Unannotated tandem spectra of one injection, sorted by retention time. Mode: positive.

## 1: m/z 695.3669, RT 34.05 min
m/z: 145.069 209.112 226.952 233.111 251.045 288.921 343.125 379.177 385.230 406.223 525.228 526.233 527.229 528.235 543.234 676.655 695.360
I: 4 4 3 4 4 5 4 4 4 4 100 31 4 3 4 5 47

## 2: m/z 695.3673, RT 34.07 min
m/z: 131.981 161.088 233.114 233.178 251.050 294.943 525.228 526.077 526.229 527.234 549.304 557.321 579.505 690.345 695.358
I: 5 4 4 5 6 6 100 5 22 6 4 5 6 5 58

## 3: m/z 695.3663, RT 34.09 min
m/z: 108.085 158.968 219.924 226.950 233.109 235.134 251.053 253.062 282.196 299.107 356.928 525.226 526.228 527.245 695.356
I: 6 5 6 5 5 6 8 5 5 6 5 100 40 8 32

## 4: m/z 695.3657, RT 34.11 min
m/z: 98.062 158.966 216.927 233.109 284.192 379.181 523.478 525.230 526.237 527.246 695.358
I: 5 5 6 4 5 4 5 100 20 7 36

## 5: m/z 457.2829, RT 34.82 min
m/z: 158.956 163.125 184.889 198.966 200.036 313.177 317.134 326.206 369.217 389.198 455.182 457.279
I: 6 8 12 6 6 7 7 8 7 6 5 100

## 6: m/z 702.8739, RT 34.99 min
m/z: 149.038 150.047 158.965 226.951 228.959 232.135 288.938 294.940 300.061 301.060 310.911 318.076 355.071 356.072 357.068 359.030 360.021 362.927 366.139 371.100 429.090 430.097 430.912 445.126 447.105 450.295 560.416
I: 7 7 47 100 8 7 7 24 6 7 8 8 13 6 11 14 7 10 7 5 7 9 12 5 5 7 7

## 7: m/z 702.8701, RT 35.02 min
m/z: 158.963 207.027 223.043 223.069 224.070 225.043 226.951 227.951 283.270 286.024 294.941 300.057 302.055 341.010 355.067 359.027 362.928 363.928 371.099 373.097 429.077 430.079 430.917 498.892
I: 41 8 8 17 7 7 100 9 7 7 14 5 7 5 16 9 18 7 11 11 12 9 8 7

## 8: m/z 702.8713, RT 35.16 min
m/z: 158.965 167.056 222.089 223.062 225.181 226.952 228.953 252.876 277.070 281.047 294.943 297.089 298.874 299.054 300.074 301.059 301.216 324.964 342.011 344.973 355.075 356.068 357.080 359.029 362.923 371.103 372.106 373.104 374.073 430.097 430.915
I: 29 8 8 32 8 100 5 8 8 7 23 15 8 20 6 8 8 8 8 8 40 11 12 21 22 7 6 8 9 13 14

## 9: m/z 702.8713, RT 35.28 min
m/z: 158.963 159.964 223.065 224.074 226.953 227.954 281.052 285.015 287.004 294.937 297.079 299.059 300.059 315.101 341.022 355.071 356.069 357.080 358.073 359.027 360.027 362.932 371.100 372.018 372.106 373.088 429.086 430.087 430.932 431.098 503.332 639.139
I: 35 8 21 8 100 9 13 8 8 33 8 9 8 10 8 29 6 8 13 5 8 25 27 8 31 6 19 6 9 7 8 8

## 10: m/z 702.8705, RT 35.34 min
m/z: 123.117 158.963 160.970 167.060 195.147 207.024 223.065 226.050 226.952 227.952 228.953 240.973 267.994 282.046 287.999 294.940 297.083 298.085 299.063 301.060 317.079 341.015 355.071 357.073 358.189 359.031 361.030 362.929 371.100 372.102 408.290 430.092 430.919 554.350 699.412 700.390
I: 7 41 7 8 10 7 28 9 100 19 7 8 7 8 7 25 12 7 17 11 8 8 28 11 7 10 7 15 8 7 7 7 11 8 16 10

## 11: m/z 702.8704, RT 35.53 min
m/z: 134.085 158.963 184.068 223.067 225.047 226.952 227.044 227.956 267.033 268.995 281.058 282.054 294.934 297.085 299.068 300.059 329.207 341.024 342.025 355.071 356.069 357.072 358.065 359.025 359.885 362.250 362.930 363.026 365.140 371.101 372.107 415.036 429.092 430.918 445.117 699.411
I: 7 39 7 19 15 100 7 9 7 7 11 7 15 7 10 17 7 7 8 41 26 15 16 31 8 7 15 8 7 37 15 7 17 11 8 9

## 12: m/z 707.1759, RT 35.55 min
m/z: 158.967 202.026 223.063 224.059 225.044 226.954 228.958 294.934 296.943 296.999 298.085 299.057 301.052 355.061 356.072 357.068 358.073 358.789 359.039 359.073 360.036 361.023 365.106 365.135 366.136 375.032 431.095 525.227 539.255 703.434 707.173
I: 11 8 6 7 8 19 8 6 7 7 9 13 7 20 9 17 6 7 7 7 7 11 8 12 7 9 19 6 7 6 100

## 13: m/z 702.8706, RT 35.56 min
m/z: 158.965 167.052 206.145 223.065 224.068 225.043 226.952 240.098 281.049 285.012 286.008 294.940 297.079 299.061 300.000 300.058 302.064 355.071 356.072 357.073 358.051 359.034 360.038 361.031 362.028 362.929 363.997 371.105 372.095 373.095 416.054 429.088 430.096 431.078 445.127 448.124
I: 30 8 7 16 11 16 100 7 10 8 7 38 11 32 7 6 6 62 17 15 7 19 14 10 7 32 6 14 18 10 7 10 15 7 10 7

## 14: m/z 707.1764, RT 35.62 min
m/z: 167.057 205.087 207.030 224.061 226.952 227.955 228.956 265.038 281.057 286.019 288.032 297.088 299.053 300.058 301.059 303.010 343.026 355.070 356.080 357.061 358.072 359.034 360.035 361.032 362.029 362.916 371.096 372.125 375.089 375.139 434.069 525.254 539.235 579.574 582.901 707.171
I: 6 7 7 6 12 5 7 7 4 8 5 10 6 7 7 7 7 6 11 6 6 9 5 7 5 8 4 6 6 7 6 6 9 6 6 100

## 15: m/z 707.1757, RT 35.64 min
m/z: 135.014 158.964 185.888 206.085 223.065 225.062 226.955 281.060 294.938 299.065 300.061 301.057 355.068 356.076 357.073 358.071 361.024 362.016 362.925 371.093 372.104 373.108 376.225 407.182 417.080 430.090 431.088 432.079 505.118 525.222 671.988 707.172
I: 11 7 8 9 8 11 19 7 8 11 7 6 13 21 28 11 13 7 12 6 8 8 5 7 8 10 15 10 7 12 8 100

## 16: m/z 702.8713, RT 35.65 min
m/z: 92.982 133.085 149.051 158.965 223.063 224.066 226.896 226.952 227.201 227.958 233.121 267.003 267.995 281.054 282.052 288.014 294.940 297.084 299.066 300.055 313.750 355.071 356.066 357.069 359.033 362.925 363.910 371.100 372.101 373.099 374.087 429.091 430.911 431.086 445.122 447.098
I: 8 7 9 35 33 16 11 95 8 23 8 7 8 13 15 9 19 22 15 18 9 100 39 18 24 42 8 29 22 8 11 32 10 11 13 14

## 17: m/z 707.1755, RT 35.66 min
m/z: 167.053 222.077 223.068 225.062 226.952 226.993 227.202 227.957 242.921 294.944 295.948 297.086 302.996 303.065 327.981 355.074 356.070 357.063 358.068 359.025 359.039 361.026 362.926 365.139 371.106 372.116 374.086 375.105 422.232 430.091 431.088 437.193 442.899 446.123 449.127 707.168
I: 8 8 17 13 12 7 9 6 8 7 7 8 6 10 7 21 12 22 15 6 6 20 11 10 8 6 5 5 6 4 11 8 6 6 7 100

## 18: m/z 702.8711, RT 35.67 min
m/z: 149.045 158.963 167.057 223.064 225.038 226.852 226.952 228.051 228.201 267.000 281.051 285.007 294.941 297.083 299.062 300.059 304.014 341.021 355.071 356.069 357.068 358.075 359.027 360.029 362.927 365.124 371.100 372.100 373.091 374.102 413.259 429.089 430.092 445.121 446.125 498.907
I: 10 23 6 38 11 6 100 6 6 6 11 8 34 18 12 10 6 10 65 32 21 11 18 8 18 8 21 8 13 11 6 15 10 14 8 6

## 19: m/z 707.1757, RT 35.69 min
m/z: 147.069 158.964 167.064 223.070 225.063 226.951 227.959 268.982 282.204 283.057 298.020 299.067 300.058 341.018 346.978 355.071 356.070 357.065 358.068 360.030 361.027 365.144 366.131 371.102 373.091 375.110 375.206 377.241 429.080 430.091 431.093 447.115 502.890 520.407 662.455 707.174
I: 11 15 7 7 11 9 14 8 10 9 8 10 15 14 8 12 11 36 10 12 10 17 8 7 29 9 8 8 11 8 14 7 8 9 8 100

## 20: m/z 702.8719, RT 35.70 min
m/z: 147.071 149.048 158.963 159.968 167.057 223.064 224.063 226.952 227.958 281.052 283.052 285.005 294.935 297.082 298.090 299.064 299.108 300.073 343.010 353.235 354.923 355.070 356.075 357.070 359.027 360.034 361.026 362.929 371.101 372.104 373.084 374.080 429.086 430.099 431.093 445.115
I: 6 11 30 7 8 28 14 100 21 17 9 9 27 23 10 21 12 8 7 7 10 57 19 11 13 13 14 19 21 19 15 12 25 9 11 11

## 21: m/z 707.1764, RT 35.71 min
m/z: 125.060 149.046 158.964 170.048 184.074 200.951 223.066 225.062 226.045 226.953 227.047 265.003 283.054 300.071 301.058 302.063 303.056 319.130 341.239 342.012 355.074 356.074 357.066 359.063 374.103 375.211 376.219 391.906 429.090 430.090 431.085 431.195 446.139 641.288 641.471 707.171
I: 6 5 7 6 6 6 9 6 10 8 7 6 8 6 13 6 6 6 6 7 12 21 9 5 5 6 8 6 6 9 12 6 6 6 5 100

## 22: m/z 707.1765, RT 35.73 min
m/z: 121.057 147.081 157.119 158.966 168.059 223.066 224.065 225.062 226.046 226.952 227.041 227.950 242.928 282.055 297.083 299.062 301.057 302.070 342.025 355.077 356.075 357.067 358.076 361.028 366.132 371.107 374.091 397.273 429.075 430.917 431.909 432.086 446.122 448.109 460.786 707.169
I: 5 5 4 4 4 9 4 5 3 14 4 4 5 3 5 4 3 4 4 7 14 26 4 4 6 7 3 5 4 3 4 4 3 8 4 100

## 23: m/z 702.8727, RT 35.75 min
m/z: 133.085 149.044 158.963 197.085 223.064 225.044 226.953 227.953 281.053 282.053 285.009 294.940 297.082 299.061 300.061 301.065 341.017 343.020 347.185 355.069 356.071 357.069 358.061 359.029 360.037 361.036 362.922 371.106 373.095 415.040 429.091 429.186 430.093 430.917 431.088 445.122
I: 10 11 19 8 33 10 100 8 19 9 12 25 15 11 10 9 18 13 8 70 35 25 11 21 17 12 31 39 11 10 42 10 10 9 14 8

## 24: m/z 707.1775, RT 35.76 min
m/z: 138.055 158.963 167.057 223.060 224.069 226.041 226.949 242.930 281.056 282.053 287.000 294.954 295.938 297.082 298.089 299.035 299.062 301.064 344.008 355.073 356.073 358.057 359.027 360.028 362.934 365.136 371.102 376.229 421.238 429.089 430.092 431.099 432.081 563.370 705.480 707.168
I: 6 9 5 4 4 5 9 4 5 5 4 5 4 4 5 5 7 7 5 10 14 5 4 5 9 5 10 5 4 7 7 4 5 6 5 100

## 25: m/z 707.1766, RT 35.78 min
m/z: 158.964 223.062 224.065 226.953 227.047 227.954 269.001 282.057 294.944 295.942 298.084 300.060 301.072 303.056 342.008 342.897 355.076 356.068 357.069 358.066 360.033 361.027 362.969 365.152 371.102 372.101 373.101 375.096 376.221 430.091 430.913 431.093 432.897 579.416 646.867 707.167
I: 8 8 4 11 4 9 4 4 7 4 5 5 4 4 4 4 11 6 7 11 8 8 4 4 8 8 6 4 5 4 5 9 4 4 4 100

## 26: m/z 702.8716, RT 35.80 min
m/z: 158.964 221.080 223.064 224.066 225.062 226.951 227.953 281.036 294.942 296.945 297.082 299.060 300.077 301.070 318.221 341.025 342.006 355.070 356.069 357.069 359.019 362.928 371.102 372.101 372.853 373.101 429.088 430.096 430.916 432.088 445.123 446.121 447.116 498.896 521.142 566.883
I: 9 4 21 14 5 48 6 6 19 5 20 12 6 9 5 5 5 21 13 10 7 48 100 16 5 20 21 5 46 5 36 14 16 13 5 8

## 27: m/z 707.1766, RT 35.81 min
m/z: 149.048 158.964 186.075 223.061 224.062 225.064 226.049 226.952 227.953 228.963 239.965 247.849 265.961 281.059 286.019 294.941 295.943 297.089 299.062 301.058 302.059 303.156 319.329 355.071 356.072 357.074 359.026 360.026 362.918 371.098 373.102 430.092 431.078 433.080 563.546 707.169
I: 10 11 4 10 8 7 5 16 4 4 5 5 4 4 5 4 4 6 5 3 6 4 4 10 18 5 6 8 8 4 11 6 5 4 4 100

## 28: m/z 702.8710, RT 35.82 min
m/z: 149.048 158.963 165.076 167.059 189.114 223.065 224.064 226.953 227.954 240.091 268.989 281.051 283.047 285.011 294.940 297.087 298.081 299.066 341.017 355.072 356.068 357.070 359.033 360.031 361.034 362.927 364.938 371.103 372.102 373.093 374.107 415.038 429.092 430.089 430.915 431.083
I: 15 28 8 22 10 51 16 100 8 7 8 11 7 9 21 23 16 34 24 73 38 42 57 20 11 38 7 32 11 22 8 11 30 12 16 8

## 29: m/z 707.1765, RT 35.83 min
m/z: 151.046 153.033 162.115 223.063 224.067 225.037 226.954 227.045 233.082 243.114 268.989 294.931 299.064 300.062 302.061 341.023 355.076 356.072 357.070 358.050 358.075 359.019 359.074 360.032 361.029 365.140 366.137 371.108 372.104 375.093 415.035 417.038 430.094 431.087 432.096 707.166
I: 5 4 4 11 8 7 11 5 4 4 6 5 11 10 6 5 13 6 10 7 4 8 6 8 11 4 8 12 8 4 4 7 11 8 7 100

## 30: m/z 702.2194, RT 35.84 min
m/z: 139.114 149.047 158.965 167.061 223.065 224.063 225.056 226.950 227.198 281.053 284.055 285.015 286.019 294.937 297.081 298.081 299.062 300.059 341.018 354.219 355.071 356.071 357.072 359.027 359.881 360.030 362.927 371.105 372.104 373.093 374.093 429.090 430.088 431.086 445.118 503.102
I: 7 9 7 8 54 11 18 99 10 14 7 14 7 29 39 11 54 16 8 7 100 36 23 31 7 8 16 17 31 12 18 26 20 16 17 7

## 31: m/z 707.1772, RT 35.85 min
m/z: 158.961 167.055 198.960 223.067 224.067 225.064 226.066 226.952 227.957 239.239 242.098 268.995 297.080 298.074 300.061 301.059 323.042 355.071 356.073 357.072 358.069 359.034 360.041 361.038 362.924 371.108 372.101 375.094 411.124 430.099 431.092 432.078 437.232 525.241 570.070 707.171
I: 5 7 4 7 8 4 4 13 4 4 5 7 4 4 5 4 6 11 11 18 6 8 9 6 7 8 14 5 5 5 7 5 5 4 5 100

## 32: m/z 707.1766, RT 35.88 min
m/z: 149.046 158.963 159.971 162.995 212.186 223.063 225.064 226.060 226.081 226.951 227.032 240.101 284.053 286.021 288.996 299.062 300.068 300.948 301.063 342.029 355.074 356.070 357.068 359.035 359.072 360.042 361.021 362.919 371.105 373.104 374.103 429.086 431.087 432.098 705.456 707.171
I: 4 4 4 4 5 8 7 5 5 9 4 5 4 4 4 19 4 4 6 4 19 15 16 12 10 4 14 5 6 7 4 4 7 5 4 100

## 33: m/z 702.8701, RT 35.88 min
m/z: 107.092 158.964 207.031 223.065 224.064 225.052 226.954 227.202 267.002 267.999 281.053 282.059 283.049 285.010 294.939 297.084 299.064 300.060 301.061 341.017 355.071 356.070 357.068 358.068 359.028 361.026 362.929 371.104 372.106 373.092 429.089 430.094 430.922 431.084 498.908 700.890
I: 7 16 8 32 17 20 100 11 13 6 18 10 6 12 28 34 25 8 11 8 99 42 18 11 27 11 6 65 13 9 28 17 10 14 7 6

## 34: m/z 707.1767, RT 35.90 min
m/z: 141.164 149.047 167.051 184.071 186.118 221.100 223.063 225.045 226.949 227.047 259.166 268.003 283.050 295.942 298.079 299.067 300.063 355.066 356.074 357.067 358.070 359.027 359.069 361.028 362.920 371.099 372.108 373.096 417.025 429.088 447.107 525.228 539.258 697.413 704.837 707.169
I: 3 5 7 3 3 4 12 4 9 3 3 5 6 4 3 5 5 17 12 11 5 4 4 8 4 9 4 7 3 4 4 4 4 3 3 100

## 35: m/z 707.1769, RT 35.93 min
m/z: 167.061 207.035 223.063 224.058 226.950 227.959 228.956 229.032 267.995 281.057 282.057 299.066 300.068 301.061 302.061 343.016 344.014 351.224 355.072 356.070 356.141 357.070 358.069 359.057 360.034 361.025 363.022 367.148 372.106 373.104 431.090 432.136 447.919 525.239 697.303 707.169
I: 3 4 10 5 7 5 4 4 4 6 3 5 3 6 6 6 4 4 7 10 4 10 4 3 4 12 4 3 4 5 5 3 3 4 3 100

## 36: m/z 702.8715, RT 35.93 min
m/z: 158.963 167.059 223.063 224.065 225.045 226.951 238.910 241.072 267.998 294.942 295.114 296.110 297.084 298.084 299.072 355.070 355.819 356.069 357.066 358.073 362.704 362.927 371.101 372.104 373.101 374.098 429.090 430.096 430.916 431.087 431.919 445.121 446.120 447.117 448.108 498.897
I: 11 5 32 8 8 43 5 5 5 27 6 5 27 17 7 21 5 15 11 5 5 30 100 34 25 12 25 13 27 10 7 32 20 11 5 14

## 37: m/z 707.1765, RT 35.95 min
m/z: 149.047 223.062 225.057 226.955 227.960 241.091 249.163 281.054 284.058 285.054 294.936 297.084 298.087 299.070 301.063 355.073 356.072 356.971 357.069 358.067 359.029 361.027 362.028 372.109 373.100 374.101 418.267 429.082 431.092 448.124 540.249 540.279 563.518 699.774 704.642 707.170
I: 5 4 3 9 3 4 4 4 3 3 3 5 5 5 3 12 7 3 13 3 7 4 3 5 3 9 3 3 9 3 3 4 3 3 5 100

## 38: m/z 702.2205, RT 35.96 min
m/z: 149.050 158.964 159.968 167.058 168.058 223.062 224.067 225.063 226.952 227.955 228.963 239.096 281.053 285.007 294.941 297.085 298.085 299.061 300.074 301.065 341.024 355.071 356.071 357.072 359.030 360.032 362.034 362.928 371.104 372.101 373.097 374.090 429.091 430.090 445.122 498.904
I: 7 14 7 6 7 51 21 22 82 16 7 9 15 34 25 24 9 47 7 7 20 100 29 28 30 18 7 9 39 12 12 10 24 8 10 7

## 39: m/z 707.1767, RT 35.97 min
m/z: 135.005 150.050 151.050 158.964 159.973 223.063 224.071 226.951 227.949 229.017 281.055 282.057 285.021 299.079 300.062 301.063 302.064 312.312 342.213 343.018 355.065 356.072 356.840 357.066 358.076 360.028 362.934 371.101 373.104 416.041 430.091 431.087 432.096 525.225 526.241 707.171
I: 3 3 4 4 3 7 4 4 3 3 5 4 3 11 3 4 3 3 3 4 9 8 3 9 4 5 3 3 7 3 6 5 3 4 3 100

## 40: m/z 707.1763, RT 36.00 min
m/z: 90.975 223.066 224.069 226.042 226.950 227.065 227.944 241.075 283.060 286.007 287.012 297.084 299.063 300.067 301.060 341.028 342.047 355.069 356.070 357.069 358.068 359.033 360.031 361.023 371.105 372.108 373.095 374.102 376.072 429.088 430.092 431.082 450.097 525.229 539.241 707.169
I: 3 10 5 3 12 3 3 3 3 3 4 5 5 4 7 3 3 22 14 12 4 7 5 4 7 6 6 6 3 4 5 7 5 5 3 100

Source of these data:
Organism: Pseudomonas aeruginosa
Instrument: maXis
Preparation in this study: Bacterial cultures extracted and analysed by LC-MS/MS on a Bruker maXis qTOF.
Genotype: phzF2 transposon insertion mutant
Strain: PAO1 phzF2 transposon mutant
Title: Paeruginosa PAO1 - PhzF2 metabolomics
